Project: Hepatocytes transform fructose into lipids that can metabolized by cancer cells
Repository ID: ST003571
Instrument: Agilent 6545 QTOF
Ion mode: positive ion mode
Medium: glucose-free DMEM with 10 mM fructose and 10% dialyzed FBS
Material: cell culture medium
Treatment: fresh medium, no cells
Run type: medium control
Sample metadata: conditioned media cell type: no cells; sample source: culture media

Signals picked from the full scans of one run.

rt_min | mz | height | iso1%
1.35 | 179.1 | 8.9e2 | -
1.35 | 196.1 | 7.9e2 | -
1.35 | 213.1 | 6.8e2 | -
1.35 | 302.2 | 6.3e2 | -
1.35 | 181.1 | 5.9e2 | -
1.36 | 166.1 | 5.7e3 | 17
1.36 | 192.2 | 4.0e3 | 13
1.36 | 191.1 | 2.2e3 | -
1.36 | 344.2 | 1.8e3 | -
1.36 | 174.1 | 1.8e3 | -
1.36 | 176.1 | 1.7e3 | -
1.36 | 393.2 | 1.5e3 | -
1.36 | 185.1 | 1.5e3 | -
1.36 | 169.1 | 1.2e3 | -
1.36 | 152.1 | 1.2e3 | -
1.36 | 165.1 | 1.1e3 | -
1.36 | 151.1 | 1.1e3 | -
1.36 | 167.1 | 1.1e3 | -
1.36 | 188.1 | 9.2e2 | -
1.36 | 183.1 | 7.8e2 | -
1.36 | 208.1 | 7.8e2 | -
1.36 | 164.1 | 7.2e2 | -
1.36 | 158.1 | 6.0e2 | -
1.36 | 195.1 | 6.0e2 | -
1.36 | 193.1 | 5.8e2 | -
1.37 | 327.2 | 2.1e3 | -
1.37 | 275.1 | 1.9e3 | 20
1.37 | 319.1 | 1.2e3 | -
1.37 | 166.1 | 1.2e3 | -
1.37 | 564.4 | 1.0e3 | -
1.37 | 363.2 | 9.5e2 | -
1.37 | 150.1 | 9.2e2 | -
1.37 | 197.2 | 8.0e2 | -
1.37 | 160.1 | 7.0e2 | -
1.37 | 477.3 | 6.3e2 | -
1.37 | 171.1 | 6.2e2 | -
1.37 | 174.1 | 6.0e2 | -
1.37 | 267.1 | 5.7e2 | -
1.37 | 203.1 | 8.8e3 | 4
1.37 | 231.1 | 2.9e3 | 13
1.37 | 520.3 | 1.7e3 | -
1.37 | 154.1 | 1.3e3 | -
1.37 | 153.1 | 1.3e3 | -
1.37 | 300.2 | 7.1e2 | -
1.37 | 204.1 | 6.9e2 | -
1.37 | 181.2 | 6.8e2 | -
1.38 | 191.0 | 5.4e3 | -
1.38 | 349.2 | 5.0e3 | -
1.38 | 280.1 | 3.1e3 | -
1.38 | 219.1 | 2.2e3 | 21
1.38 | 180.1 | 1.8e3 | -
1.38 | 197.1 | 1.3e3 | -
1.38 | 253.1 | 1.3e3 | -
1.38 | 214.1 | 1.2e3 | -
1.38 | 297.1 | 8.3e2 | -
1.38 | 181.1 | 7.3e2 | -
1.38 | 150.1 | 6.7e2 | -
1.39 | 164.0 | 2.2e3 | 18
1.39 | 371.2 | 1.3e3 | -
1.39 | 226.0 | 1.2e3 | -
1.39 | 155.2 | 9.7e2 | -
1.39 | 438.2 | 7.3e2 | -
1.39 | 168.1 | 5.6e2 | -
1.40 | 203.1 | 5.1e3 | 7
1.40 | 219.1 | 1.9e3 | -
1.40 | 194.0 | 1.3e3 | -
1.40 | 525.3 | 1.1e3 | 31
1.40 | 608.4 | 7.2e2 | 37
1.40 | 415.2 | 6.8e2 | -
1.40 | 217.0 | 6.4e2 | -
1.41 | 162.1 | 4.4e3 | 10
1.41 | 481.3 | 2.0e3 | 27
1.41 | 180.1 | 1.2e3 | -
1.41 | 150.1 | 6.8e2 | -
1.42 | 393.2 | 5.1e3 | 18
1.42 | 437.2 | 3.2e3 | -
1.42 | 476.3 | 2.5e3 | -
1.42 | 227.0 | 2.3e3 | -
1.42 | 200.0 | 2.0e3 | -
1.42 | 298.0 | 1.1e3 | -
1.42 | 397.1 | 9.5e2 | -
1.42 | 346.0 | 7.2e2 | -
1.42 | 423.2 | 6.6e2 | -
1.42 | 521.3 | 6.3e2 | -
1.42 | 383.1 | 6.2e2 | -
1.42 | 569.3 | 5.8e2 | -
1.42 | 165.1 | 5.7e2 | -
1.42 | 176.1 | 1.4e4 | 5
1.42 | 349.2 | 9.6e3 | 12
1.42 | 210.0 | 4.3e3 | 9
1.42 | 432.3 | 3.8e3 | 19
1.42 | 167.1 | 2.3e3 | -
1.42 | 312.0 | 2.1e3 | -
1.42 | 235.2 | 1.1e3 | -
1.42 | 384.8 | 1.1e3 | -
1.42 | 335.2 | 9.5e2 | -
1.42 | 183.1 | 9.4e2 | -
1.42 | 379.2 | 7.8e2 | -
1.42 | 220.1 | 7.4e2 | -
1.42 | 249.1 | 7.3e2 | -
